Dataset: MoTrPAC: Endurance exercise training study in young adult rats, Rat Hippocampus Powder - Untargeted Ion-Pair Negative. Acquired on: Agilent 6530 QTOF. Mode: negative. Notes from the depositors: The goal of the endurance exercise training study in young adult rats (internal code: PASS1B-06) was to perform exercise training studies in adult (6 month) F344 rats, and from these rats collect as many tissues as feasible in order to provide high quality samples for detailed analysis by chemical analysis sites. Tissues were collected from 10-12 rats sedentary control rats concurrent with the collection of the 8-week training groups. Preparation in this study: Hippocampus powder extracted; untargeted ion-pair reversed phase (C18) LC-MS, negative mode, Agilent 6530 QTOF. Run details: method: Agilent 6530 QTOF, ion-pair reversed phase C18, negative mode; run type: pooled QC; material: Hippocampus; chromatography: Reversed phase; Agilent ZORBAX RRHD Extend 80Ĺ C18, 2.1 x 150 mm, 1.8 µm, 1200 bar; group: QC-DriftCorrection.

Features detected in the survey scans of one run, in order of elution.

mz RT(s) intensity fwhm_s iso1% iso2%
728.541 896 1.1e3 4 - -
823.554 896 1.0e3 4 - -
836.393 896 9.7e2 4 - -
597.261 897 4.4e3 4 - -
714.245 897 4.1e3 6 - -
1025.488 897 4.0e3 4 - -
1052.261 897 3.7e3 3 - -
502.249 897 3.0e3 4 - -
884.189 897 2.0e3 7 - -
554.259 897 1.7e3 4 - -
497.278 897 1.7e3 7 - -
130.935 897 1.4e3 4 - -
1132.444 897 1.2e3 4 - -
1048.471 897 1.2e3 4 - -
727.538 897 1.2e3 4 - -
561.317 897 1.1e3 4 - -
882.552 897 1.1e3 4 - -
1180.007 897 1.1e3 7 - -
1027.499 897 1.1e3 4 - -
570.287 900 3.5e3 13 - -
691.300 900 2.9e3 7 - -
552.325 900 1.7e3 5 - -
741.243 900 1.6e3 3 - -
946.233 900 1.5e3 6 - -
776.281 900 1.4e3 5 - -
663.325 901 2.2e3 5 - -
1030.207 901 2.1e3 5 - -
660.349 901 2.0e3 6 - -
656.831 901 1.9e3 6 - -
621.305 901 1.8e3 4 - -
476.279 901 1.3e3 6 - -
769.326 901 1.3e3 7 - -
727.643 901 1.3e3 6 70 -
1052.620 901 1.1e3 4 89 -
378.241 901 9.8e2 6 - -
666.299 902 4.1e3 5 - -
59.015 902 3.4e3 6 - -
591.292 902 3.1e3 5 - -
494.297 902 3.0e3 29 - -
679.247 902 2.3e3 5 44 -
882.533 902 2.1e3 7 65 -
751.277 902 2.0e3 5 37 -
558.293 902 1.9e3 6 - -
494.330 902 1.9e3 5 53 -
1184.698 902 1.5e3 6 68 -
764.226 902 1.5e3 6 - -
1124.652 902 1.4e3 5 - -
584.346 902 1.1e3 6 - -
657.275 902 1.1e3 7 - -
882.612 902 1.1e3 5 67 -
316.921 902 1.1e3 6 - -
1176.159 902 9.8e2 5 - -
424.178 903 4.5e3 5 30 -
362.237 903 2.8e3 5 - -
727.376 903 2.2e3 6 - -
731.624 903 2.1e3 6 - -
671.355 903 2.1e3 4 - -
836.253 903 1.9e3 5 - -
741.809 903 1.8e3 5 - -
1140.670 903 1.4e3 6 - -
519.364 903 1.3e3 4 - -
486.877 903 1.3e3 4 - -
668.628 903 1.2e3 6 - -
469.028 903 1.1e3 6 - -
297.153 903 1.1e3 6 - -
143.991 903 1.1e3 6 - -
422.205 903 1.0e3 5 - -
934.181 903 9.4e2 5 - -
496.312 904 4.5e3 6 - -
682.284 904 4.4e3 6 - -
679.111 904 3.0e3 3 - -
337.205 904 2.9e3 4 - -
509.155 904 2.8e3 5 - -
594.132 904 2.2e3 5 - -
767.261 904 2.1e3 4 - -
679.306 904 2.0e3 4 - -
921.231 904 1.9e3 6 - -
764.087 904 1.7e3 4 - -
667.623 904 1.7e3 6 - -
1081.719 904 1.4e3 5 - -
485.279 904 1.3e3 4 - -
540.333 904 1.1e3 6 - -
585.212 906 1.3e3 7 - -
868.497 906 9.8e2 6 - -
452.244 907 3.7e3 4 - -
526.254 907 3.5e3 5 - -
730.565 907 2.6e3 5 66 -
718.359 907 2.5e3 4 - -
667.572 907 1.9e3 5 45 -
130.934 907 1.8e3 3 - -
460.270 907 1.5e3 4 - -
569.280 907 1.5e3 5 - -
628.311 907 1.5e3 11 - -
822.547 907 1.4e3 5 79 -
367.203 907 1.1e3 5 - -
933.970 907 1.1e3 5 - -
540.290 907 1.0e3 4 - -
1052.569 908 4.4e3 5 56 -
607.215 908 3.7e3 5 - -
494.261 908 3.6e3 5 - -
